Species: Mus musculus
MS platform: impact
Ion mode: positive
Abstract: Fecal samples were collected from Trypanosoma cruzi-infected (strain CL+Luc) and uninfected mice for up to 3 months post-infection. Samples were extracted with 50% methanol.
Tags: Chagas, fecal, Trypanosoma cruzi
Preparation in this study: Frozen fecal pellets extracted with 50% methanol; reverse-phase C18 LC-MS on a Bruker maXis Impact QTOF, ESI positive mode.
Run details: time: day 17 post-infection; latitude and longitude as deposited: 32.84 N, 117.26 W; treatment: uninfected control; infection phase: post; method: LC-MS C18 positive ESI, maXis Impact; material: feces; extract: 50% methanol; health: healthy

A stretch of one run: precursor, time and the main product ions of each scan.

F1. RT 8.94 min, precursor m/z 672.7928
mz,intensity
670.9595,761
670.4572,999
669.9506,150
669.7626,77
669.4449,209
641.3740,83
621.4178,70
593.3879,76
583.3279,61
563.3769,98
535.3389,56
525.2886,61
506.3130,67
505.3352,147
447.2932,149
389.2554,109
331.2104,78
313.2025,52
233.1779,130
177.1163,55
175.1377,108
157.1263,117
144.0832,71
133.0909,117
117.0963,243
115.0801,58
99.0851,90
87.0490,81

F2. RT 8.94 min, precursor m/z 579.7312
mz,intensity
577.0419,328
576.7172,434
576.3748,318
564.3750,226
563.3787,260
537.3276,340
505.3412,405
482.2947,209
479.2838,272
454.7923,268
447.2945,999
429.2869,317
425.2624,205
421.2411,430
396.2443,207
389.2539,995
371.2421,232
367.2238,228
363.2017,468
331.2150,313
313.2001,360
305.1614,364
299.1407,423
186.1264,232
175.1373,497
133.0921,348
117.0949,740
115.0794,314

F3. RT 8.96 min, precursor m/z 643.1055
mz,intensity
640.7553,187
640.4200,308
640.0844,401
639.7440,173
639.3993,187
593.3853,194
563.3748,277
521.3309,165
505.3372,248
491.3118,243
463.2878,180
447.2938,400
435.2549,191
405.2466,223
389.2531,437
374.2312,183
349.1868,219
233.1794,315
177.1154,361
175.1366,542
157.1261,226
144.0820,197
133.0905,550
117.0962,999
115.0816,188
99.0867,237
89.0658,275
87.0495,217

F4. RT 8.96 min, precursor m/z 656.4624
mz,intensity
654.7581,382
654.4226,592
654.0850,461
630.4144,405
621.4139,633
597.3400,387
571.3599,360
563.3771,494
539.3047,330
513.3185,321
505.3364,842
484.7957,292
484.2962,319
481.2605,333
447.2920,684
426.2556,357
389.2533,938
331.2094,294
313.2003,455
233.1788,389
177.1178,398
175.1367,786
157.1272,324
133.0908,872
117.0961,999
115.0814,299
99.0862,421
89.0653,373

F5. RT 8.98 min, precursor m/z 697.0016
mz,intensity
694.1272,134
680.4579,215
679.4600,368
622.4255,158
621.4233,480
564.3823,247
563.3759,599
506.3397,175
505.3362,862
448.2985,222
447.2951,939
390.2587,136
389.2533,789
371.2434,229
331.2115,269
313.2029,264
291.2187,172
233.1785,397
186.1285,267
175.1368,787
157.1264,344
157.1089,202
117.0960,999
115.0815,289
108.0916,169
99.0856,307
87.0507,137
81.0386,140

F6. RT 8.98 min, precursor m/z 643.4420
mz,intensity
641.4257,269
640.4093,511
621.4167,589
611.3612,482
563.3776,682
553.3182,416
549.3534,337
505.3361,655
495.2810,254
447.2943,896
437.2349,410
435.2594,273
433.2760,301
393.2155,261
389.2491,658
375.2232,323
331.2118,314
313.2019,322
233.1799,406
177.1174,405
175.1371,770
157.1261,390
133.0918,590
117.0958,999
115.0796,311
99.0863,434
89.0655,297
81.0363,265

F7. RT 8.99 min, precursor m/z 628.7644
mz,intensity
626.4098,393
626.0811,386
625.7400,427
625.3924,375
621.4169,347
609.3839,360
593.3872,313
567.3342,325
563.3796,361
505.3138,382
493.3033,376
477.3069,346
447.2927,775
393.2121,298
389.2551,886
331.2140,376
331.1021,383
313.2053,384
233.1780,294
177.1187,534
175.1363,772
157.1249,386
133.0919,937
117.0958,999
115.0811,496
99.0865,473
89.0648,496
87.0505,489

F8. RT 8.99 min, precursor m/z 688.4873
mz,intensity
685.4540,147
685.2117,257
679.4614,380
622.4213,277
621.4164,487
564.3738,152
563.3790,656
561.3622,164
506.3359,166
505.3373,799
503.3164,159
448.2990,307
447.2941,999
389.2515,980
371.2408,255
331.2115,255
313.2052,191
255.1613,173
233.1780,416
175.1374,899
157.1263,513
157.1098,198
137.1120,235
133.0905,216
117.0951,849
115.0806,281
108.0918,330
99.0844,267

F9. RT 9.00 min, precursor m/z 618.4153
mz,intensity
616.7430,92
616.4070,218
616.0752,581
615.7418,790
615.4061,999
615.0546,41
563.3785,59
505.3347,57
447.2944,80
389.2543,101
363.1662,40
331.2104,45
175.1375,102
157.1261,47
133.0926,51
117.0960,138
115.0814,43
99.0865,49

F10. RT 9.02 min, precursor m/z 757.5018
mz,intensity
757.5043,999
737.4710,39
728.5033,15
680.4293,14
679.4516,32
622.3908,14
621.4114,27
621.3844,25
563.3701,38
505.3315,51
447.2948,46
447.2602,28
389.2523,42
389.2168,31
371.2466,18
331.2117,26
313.2005,24
233.1776,34
215.1482,17
186.1272,33
175.1371,66
157.1289,31
157.1092,27
117.0964,73
117.0595,36
115.0806,14
99.0854,24
87.0500,15

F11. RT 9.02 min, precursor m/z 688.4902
mz,intensity
685.4503,182
679.4601,239
634.0967,201
621.4164,277
563.3808,439
506.3390,144
505.3373,615
503.3180,176
448.2959,176
447.2986,671
429.2849,148
390.2544,142
389.2549,465
371.2395,164
331.2140,306
313.2020,290
233.1780,308
186.1305,185
177.1172,226
175.1378,590
157.1289,340
133.0907,401
117.0959,999
115.0801,456
99.0854,281
89.0663,143
87.0497,154
81.0372,181

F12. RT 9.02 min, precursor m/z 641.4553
mz,intensity
639.7493,999
639.4132,993
638.3834,163
621.4204,296
615.7440,245
611.3639,283
607.3962,160
563.3774,427
553.3213,172
520.3230,177
506.3419,175
505.3365,532
491.3018,213
462.2770,164
447.2971,615
437.2369,287
433.2627,312
389.2539,426
331.2131,270
313.2015,182
233.1775,233
177.1176,228
175.1386,410
157.1264,202
144.0816,205
133.0903,251
117.0966,629
115.0807,224

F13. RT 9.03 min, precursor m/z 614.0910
mz,intensity
612.4027,290
611.8945,533
611.3946,460
611.0702,289
581.3568,309
563.3762,499
523.3121,222
505.3316,617
476.3001,232
465.2754,239
447.2940,851
407.2292,222
389.2523,719
375.2365,204
371.2423,242
355.0710,268
349.1856,282
331.2104,291
313.2031,260
285.0116,205
233.1797,305
177.1179,282
175.1375,648
133.0917,502
117.0969,999
99.0853,405
89.0659,380
87.0504,296

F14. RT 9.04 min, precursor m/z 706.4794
mz,intensity
706.4711,999
703.7894,181
703.4542,151
695.4563,144
670.4582,218
667.4241,163
649.4373,158
649.1036,185
648.7673,178
637.4141,149
623.4000,176
579.3728,136
405.2489,159
403.2437,147
389.2482,138
233.1800,220
221.1428,144
188.1090,164
177.1169,302
175.1371,399
166.0945,202
157.1275,217
144.0813,220
133.0906,519
117.0961,704
115.0807,245
99.0864,461
89.0659,280

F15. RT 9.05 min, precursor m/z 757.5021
mz,intensity
757.5032,999
737.4732,33
728.4977,19
697.4642,17
679.4349,42
622.3919,17
621.4127,39
563.3766,36
505.3398,47
505.3026,33
448.3014,18
447.2926,44
389.2524,55
389.2189,43
371.2444,20
331.2159,22
313.2016,28
291.2197,17
233.1781,41
186.1275,33
175.1368,85
157.1273,38
157.1095,44
117.0962,104
117.0604,29
115.0811,35
99.0861,43
87.0502,23

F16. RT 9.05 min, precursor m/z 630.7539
mz,intensity
630.7521,999
628.4075,68
625.3812,102
621.4188,88
567.3393,83
563.3798,123
506.3435,70
505.3352,176
469.2883,78
447.2933,212
440.2705,86
393.2132,113
389.2534,175
371.1068,80
359.0301,109
357.0680,73
356.0714,135
355.0734,360
313.2005,82
299.0661,182
285.0124,138
281.0557,70
267.0036,81
225.0466,78
223.0674,180
175.1377,125
133.0908,70
117.0961,162

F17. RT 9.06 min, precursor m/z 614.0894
mz,intensity
611.8926,167
611.3940,452
581.3532,388
563.3715,400
534.3431,199
523.3073,260
505.3340,625
476.2948,167
465.2668,273
448.2956,204
447.2909,999
418.2595,202
407.2286,402
389.2497,923
371.2442,237
355.0736,215
349.1850,507
331.2103,235
313.2053,291
177.1165,169
175.1367,529
157.1273,231
133.0911,260
117.0960,775
115.0777,180
99.0860,307
89.0653,347
87.0497,251

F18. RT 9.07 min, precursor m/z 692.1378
mz,intensity
689.4520,221
689.1097,213
688.7824,312
688.4504,207
679.4642,211
634.4242,187
634.0929,173
621.4164,220
563.3767,302
505.3343,312
491.3101,178
477.3063,199
463.2930,186
449.2817,177
447.2943,428
393.2131,228
389.2527,279
233.1780,235
177.1169,360
175.1378,591
157.1260,310
144.0826,216
133.0905,552
117.0962,999
115.0805,356
99.0866,392
89.0650,261
87.0495,263

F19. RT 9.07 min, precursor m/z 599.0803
mz,intensity
596.3865,378
596.0626,243
595.8849,182
595.6357,218
595.3657,279
563.3789,389
541.3458,166
537.3242,166
505.3382,508
491.3226,156
483.3042,190
479.2814,206
454.2926,164
448.2961,223
447.2910,678
421.2418,230
396.2413,207
389.2532,556
363.1994,195
331.2115,315
313.2061,218
233.1775,300
177.1177,187
175.1365,400
157.1271,164
133.0903,333
117.0964,999
99.0857,222

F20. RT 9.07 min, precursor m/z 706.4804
mz,intensity
703.4603,444
703.1220,556
702.7839,199
699.4207,170
681.4454,234
679.4560,286
669.4028,183
651.4294,188
649.4342,194
649.1038,309
648.7701,321
607.4045,184
563.3755,237
549.3640,185
505.3329,286
447.2921,277
393.2135,180
389.2538,437
233.1794,314
177.1167,352
175.1386,499
166.0953,340
157.1289,240
133.0915,596
117.0959,999
115.0805,252
99.0858,361
89.0658,232

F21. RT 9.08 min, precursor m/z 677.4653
mz,intensity
675.1112,218
674.7780,351
674.4455,477
674.1072,460
667.4268,355
653.4081,359
651.4274,261
639.3931,277
637.4154,285
623.3958,250
521.3325,218
505.3365,387
493.2975,246
477.3066,282
463.2899,286
447.2928,252
393.2103,289
391.2319,284
349.1869,289
233.1784,264
177.1178,510
175.1366,791
157.1270,547
133.0914,773
117.0961,999
115.0806,390
99.0856,252
89.0653,453

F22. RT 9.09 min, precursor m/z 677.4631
mz,intensity
674.7768,314
674.4467,364
674.1139,240
667.4221,240
651.4337,347
639.3908,256
623.3927,255
621.4095,254
521.3312,243
505.3263,266
477.3035,285
463.2903,352
447.2937,368
405.2484,292
391.2321,258
389.2485,264
363.1996,243
233.1793,437
177.1168,496
175.1377,539
157.1267,396
144.0819,369
133.0903,680
117.0966,999
115.0816,295
99.0863,445
89.0656,639
87.0503,330

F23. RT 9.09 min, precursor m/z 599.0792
mz,intensity
596.3889,280
596.0584,288
595.3694,521
563.3790,513
537.3249,315
506.3397,256
505.3332,681
479.2839,271
454.7870,208
454.2842,322
448.3002,333
447.2933,999
425.2695,285
421.2448,346
389.2519,962
367.2206,263
363.2000,436
331.2112,490
313.2003,421
305.1610,216
233.1786,357
177.1182,209
175.1371,606
157.1261,217
133.0906,457
117.0967,622
115.0810,309
87.0506,232

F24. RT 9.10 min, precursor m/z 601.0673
mz,intensity
601.0661,999
595.3684,62
563.3780,63
537.3243,41
512.3289,48
506.3311,34
505.3340,101
479.2830,33
454.2864,46
448.2928,31
447.2955,148
425.2635,31
396.2468,27
390.2560,30
389.2545,103
371.2432,43
363.2036,37
331.2112,45
313.1982,47
305.1592,31
233.1784,43
177.1165,33
175.1364,90
157.1243,26
133.0910,47
117.0968,96
115.0809,33
87.0497,26

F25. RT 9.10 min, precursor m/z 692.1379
mz,intensity
689.4467,193
689.1177,245
688.7852,347
688.4479,273
681.4445,186
679.4608,295
641.3746,224
621.4210,347
607.4017,203
593.3828,200
565.3636,183
563.3749,351
505.3353,521
447.2961,526
389.2526,402
313.2018,210
233.1775,265
177.1163,308
175.1374,566
166.0952,183
157.1273,326
157.1078,175
144.0816,249
133.0905,593
117.0963,999
115.0799,354
99.0860,377
89.0653,337

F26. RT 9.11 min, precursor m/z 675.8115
mz,intensity
674.1018,525
673.7672,288
673.4363,406
623.3999,197
621.4222,225
607.3981,256
563.3717,271
521.3297,252
505.3316,322
447.2837,348
433.2781,291
421.2421,214
419.2609,224
403.2482,233
393.2120,224
389.2465,282
349.1855,195
233.1783,218
177.1173,417
175.1367,539
166.0943,196
157.1266,314
133.0910,617
117.0960,999
115.0806,388
99.0859,367
89.0659,373
87.0493,238

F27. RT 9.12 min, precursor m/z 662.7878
mz,intensity
660.1022,223
659.7632,376
659.4305,450
653.4084,229
651.4346,239
637.4125,289
621.4210,217
609.3835,237
595.3689,208
579.3719,335
565.3514,206
507.3184,241
477.3050,338
449.2745,210
447.2886,329
421.2433,236
419.2647,289
389.2540,258
361.2206,210
233.1795,387
177.1169,470
175.1383,519
133.0900,673
117.0965,999
115.0801,403
99.0849,445
89.0664,445
87.0493,348

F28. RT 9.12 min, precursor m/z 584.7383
mz,intensity
582.3693,369
563.3776,413
551.3423,327
506.3409,239
505.3371,846
493.2971,371
490.3120,236
461.2935,296
447.2938,967
435.2584,411
433.2783,239
389.2532,805
377.2231,269
371.2484,286
331.2128,480
319.1765,229
313.2047,509
301.1570,999
299.1408,719
233.1785,256
177.1178,276
175.1378,524
157.1262,269
157.1096,279
151.0890,307
133.0910,419
117.0968,775
99.0864,226

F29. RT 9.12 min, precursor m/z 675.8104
mz,intensity
674.1090,451
673.7714,653
673.4360,373
655.3904,320
650.0967,289
649.7620,277
621.4115,372
607.4031,337
563.3767,579
505.3384,671
491.3227,333
481.2666,314
447.2923,766
435.2595,281
389.2495,778
361.2181,280
233.1798,520
177.1156,576
175.1373,805
166.0946,298
157.1263,384
144.0825,509
133.0904,754
117.0963,999
115.0810,585
99.0863,456
89.0664,507
87.0503,493

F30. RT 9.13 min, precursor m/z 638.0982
mz,intensity
636.0767,130
635.7582,346
635.4240,603
635.0872,999
634.7531,722
621.4161,160
615.4101,112
595.3429,109
563.3799,180
512.3079,119
505.3348,280
483.2877,126
447.2930,318
389.2526,309
371.2433,101
363.1638,104
313.1989,137
233.1786,151
186.1298,121
175.1373,337
157.1275,183
133.0892,176
117.0962,540
115.0801,161
103.0444,125
99.0856,176
89.0653,109
87.0498,358

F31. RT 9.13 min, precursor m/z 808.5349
mz,intensity
808.5383,999
781.4961,26
757.1608,27
724.4561,17
723.4546,33
679.4631,18
665.4127,32
621.4195,25
607.3705,32
563.3743,33
549.3295,27
505.3415,53
491.2848,25
447.2945,58
433.2438,38
389.2557,55
313.2024,24
233.1810,32
215.1486,24
186.1281,53
175.1362,46
157.1269,47
157.1098,25
117.0963,74
115.0805,26
103.0437,21
99.0851,22
87.0496,21

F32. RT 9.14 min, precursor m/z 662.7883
mz,intensity
659.9418,203
659.7722,336
659.4393,313
621.4238,317
607.4015,249
593.3865,230
563.3771,370
553.3227,205
505.3333,531
491.3097,228
477.3082,199
447.2940,567
433.2749,304
419.2622,198
389.2507,337
375.2383,194
331.2114,230
313.1992,229
233.1793,419
177.1157,291
175.1377,443
157.1269,269
133.0910,525
117.0963,999
115.0811,348
99.0863,355
89.0664,425
87.0503,305

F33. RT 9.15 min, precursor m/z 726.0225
mz,intensity
723.4755,237
723.1434,252
722.8101,333
680.4637,162
679.4604,430
622.4186,214
621.4200,501
564.3814,187
563.3763,636
506.3391,228
505.3353,736
448.2988,222
447.2943,741
389.2534,660
371.2422,174
331.2143,316
313.2026,244
233.1791,543
215.1511,166
186.1286,434
175.1373,815
157.1273,359
157.1084,300
117.0960,999
115.0811,227
108.0915,186
99.0856,232
87.0501,185

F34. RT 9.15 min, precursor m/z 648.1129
mz,intensity
645.4229,311
645.0957,566
644.7557,244
637.4179,249
623.3973,214
621.4208,250
609.3812,204
593.3855,350
563.3706,214
549.3558,205
505.3317,243
477.3037,267
447.2932,420
419.2649,254
391.2322,253
389.2556,408
371.2443,196
331.2099,221
233.1773,273
177.1168,313
175.1373,417
157.1276,359
133.0914,587
117.0961,999
115.0802,381
99.0863,491
89.0650,232
87.0491,206

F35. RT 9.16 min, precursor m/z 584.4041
mz,intensity
582.8723,275
582.3773,410
581.3818,418
581.0491,482
563.3759,479
551.3388,315
505.3383,601
503.3196,232
461.2959,290
447.2930,999
445.2852,226
435.2614,278
432.2767,312
429.2828,243
389.2582,687
377.2136,200
371.2437,231
331.2183,289
319.1758,262
313.1988,267
301.1559,326
299.1397,518
233.1806,261
175.1377,479
151.0908,289
133.0908,371
117.0962,672
81.0379,247

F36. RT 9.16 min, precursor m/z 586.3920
mz,intensity
586.3913,999
584.3769,32
563.3788,62
551.3433,39
506.3447,36
505.3363,72
490.3142,35
461.2940,40
448.2964,37
447.2959,135
435.2577,32
432.2695,38
389.2526,108
377.2165,64
371.2449,53
331.2142,43
313.2010,50
301.1588,169
299.1422,123
255.1586,40
186.1280,32
175.1382,52
157.1094,43
133.0895,54
117.0967,92
99.0848,33
89.0661,36
87.0502,32

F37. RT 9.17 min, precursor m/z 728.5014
mz,intensity
728.5004,999
680.4661,15
679.4604,42
622.4237,19
621.4207,51
564.3795,21
563.3798,59
506.3405,17
505.3362,67
448.2992,20
447.2949,76
445.2786,11
429.2853,12
390.2577,20
389.2541,65
371.2417,16
331.2105,26
313.2020,29
233.1783,24
215.1511,14
186.1282,33
175.1375,53
157.1261,21
157.1093,25
133.0907,12
117.0960,68
115.0798,15
99.0864,21

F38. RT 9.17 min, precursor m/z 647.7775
mz,intensity
645.0901,372
644.7589,432
639.3889,243
625.3776,312
621.4196,375
595.3745,279
579.3767,213
567.3372,232
563.3784,458
509.2935,234
505.3404,504
491.3206,351
447.2946,659
393.2089,429
389.2531,553
331.2073,260
313.2013,258
233.1785,352
177.1156,327
175.1374,869
166.0953,216
157.1286,376
133.0910,841
117.0968,999
115.0808,413
99.0854,265
89.0652,376
87.0504,328

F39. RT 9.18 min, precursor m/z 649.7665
mz,intensity
649.7646,999
646.7415,28
625.3820,41
621.4182,47
567.3389,30
564.3791,30
563.3754,71
505.3339,77
469.2954,35
447.2943,103
433.2779,28
411.2529,29
393.2101,49
389.2505,68
371.2484,27
331.2118,34
313.2037,34
233.1798,41
177.1172,41
175.1376,82
157.1267,47
144.0830,34
133.0910,80
117.0955,94
115.0812,43
99.0861,32
89.0656,58
87.0492,35

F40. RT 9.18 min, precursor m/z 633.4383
mz,intensity
631.9061,441
630.7410,293
630.4169,724
630.0806,536
621.4169,395
593.3878,277
565.3592,377
563.3734,355
521.3301,345
507.3160,292
505.3387,529
477.3088,327
447.2906,826
433.2779,399
419.2618,405
405.2475,271
389.2541,651
233.1796,370
177.1183,400
175.1375,908
157.1288,383
133.0906,586
117.0965,999
115.0793,403
99.0871,315
89.0655,444
87.0502,390

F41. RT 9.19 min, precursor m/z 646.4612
mz,intensity
644.7570,397
644.4197,397
644.0821,418
643.4006,301
625.3766,433
621.4178,474
567.3382,292
563.3760,505
556.3572,266
509.2961,279
505.3363,769
491.3214,258
469.2932,353
447.2951,769
440.2778,254
411.2516,271
393.2123,395
389.2543,755
331.2137,279
313.2017,303
233.1797,456
177.1174,385
175.1372,524
157.1272,453
133.0897,496
117.0963,999
115.0810,303
89.0659,313

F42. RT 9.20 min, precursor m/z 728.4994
mz,intensity
728.5001,999
680.4669,17
679.4628,35
622.4211,16
621.4192,47
564.3827,17
563.3766,56
506.3394,18
505.3354,65
448.2987,18
447.2933,78
390.2590,12
389.2542,66
371.2427,13
331.2127,25
313.2015,20
233.1795,25
215.1492,10
186.1285,27
175.1380,40
157.1267,20
157.1086,27
133.0897,18
117.0963,56
115.0807,20
99.0862,19
87.0509,10
81.0380,10

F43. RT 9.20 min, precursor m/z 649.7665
mz,intensity
649.7650,999
625.3755,48
621.4215,67
567.3370,39
564.3835,28
563.3771,78
556.3546,37
509.2951,32
505.3368,90
469.2917,55
448.3014,30
447.2939,121
440.2686,32
433.2802,29
393.2147,53
389.2518,117
371.2419,50
331.2123,45
313.2021,38
233.1786,47
186.1286,36
177.1173,34
175.1370,71
157.1277,38
133.0909,45
117.0961,110
99.0861,31
89.0656,29

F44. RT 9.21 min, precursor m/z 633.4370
mz,intensity
631.9106,445
630.4170,321
630.0836,343
621.4149,520
593.3926,254
581.3513,347
563.3770,610
523.3105,335
506.3407,252
505.3353,758
491.3186,281
477.3007,300
465.2695,373
447.2944,723
389.2530,613
371.2401,252
349.1888,317
331.2125,365
313.2026,277
233.1793,410
177.1168,414
175.1371,601
157.1270,480
133.0910,387
117.0961,999
115.0815,374
99.0861,356
87.0502,345

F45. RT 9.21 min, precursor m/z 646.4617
mz,intensity
644.7576,654
644.4214,999
644.0838,983
643.3926,327
625.3786,321
621.4191,429
567.3391,305
563.3749,586
505.3348,698
498.3079,214
469.2867,213
451.2523,307
447.2942,719
440.2699,351
411.2502,229
393.2129,393
389.2536,808
371.2431,232
331.2123,390
313.2014,238
233.1793,257
177.1168,275
175.1376,599
157.1284,287
133.0919,268
117.0959,757
115.0802,295
99.0867,240

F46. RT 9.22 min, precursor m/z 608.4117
mz,intensity
606.7360,54
606.4070,298
606.0712,576
605.7391,828
605.4029,999
565.3198,64
563.3732,100
505.3357,140
468.2745,54
447.2982,155
445.2831,59
405.2500,66
391.1997,85
389.2538,165
381.2203,56
371.2460,66
331.2109,71
313.2030,91
233.1756,66
175.1395,138
157.1284,79
157.1095,56
133.0894,74
117.0969,224
115.0809,61
103.0452,77
99.0856,67
87.0488,76

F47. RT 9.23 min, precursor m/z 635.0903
mz,intensity
635.0898,999
632.4105,32
632.1610,38
621.4201,59
581.3530,41
563.3757,77
523.3112,27
506.3389,36
505.3315,88
476.3008,49
448.2914,27
447.7770,27
447.2929,123
418.2561,42
407.2275,40
389.2528,98
371.2423,35
349.1870,52
331.2083,44
313.2025,48
233.1779,29
175.1375,81
157.1258,35
133.0915,44
117.0964,100
99.0856,49
89.0649,28
87.0501,27

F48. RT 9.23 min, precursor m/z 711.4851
mz,intensity
708.7977,228
708.4647,591
708.1340,551
707.7979,249
683.4245,271
681.4421,308
653.7723,233
653.4148,289
623.3975,218
593.3932,215
565.3585,229
505.3299,323
463.2878,223
449.2727,260
447.2901,265
419.2620,223
233.1798,455
177.1174,454
175.1370,586
166.0949,287
157.1272,418
144.0818,277
133.0914,653
117.0963,999
115.0813,418
99.0863,570
89.0661,360
87.0505,354

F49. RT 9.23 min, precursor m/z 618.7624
mz,intensity
615.7408,528
615.4089,449
595.3688,476
579.3729,257
563.3762,393
549.3623,258
505.3328,615
479.2863,248
447.2966,954
433.2775,304
421.2411,308
396.2429,246
389.2535,731
363.2046,319
331.2132,324
313.2020,277
305.1614,249
233.1788,421
177.1156,300
175.1380,717
157.1267,394
133.0905,575
117.0960,999
115.0813,487
99.0857,306
89.0662,377
87.0503,297
81.0385,243

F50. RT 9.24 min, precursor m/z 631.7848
mz,intensity
630.0820,764
629.7443,991
629.4110,933
622.4207,241
621.4172,583
581.3508,285
563.3757,511
505.3345,925
503.3211,216
476.2970,276
465.2705,284
448.2969,294
447.2920,999
418.2580,327
407.2272,327
389.2496,776
371.2445,233
349.1864,379
331.2129,392
313.1999,375
233.1790,414
175.1373,645
157.1271,240
144.0822,228
133.0910,331
117.0962,924
115.0810,301
89.0653,281

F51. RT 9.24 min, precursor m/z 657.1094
mz,intensity
655.0959,335
654.7606,325
654.4268,756
654.0930,496
650.4067,209
635.7690,350
635.4227,699
635.0886,900
634.7533,914
621.4123,290
611.3697,220
563.3772,276
553.3229,261
505.3369,387
447.2954,547
433.2437,231
389.2513,427
313.2034,230
233.1801,351
175.1381,593
157.1276,420
133.0907,618
117.0962,999
115.0812,510
103.0443,333
99.0868,379
89.0654,328
87.0510,434
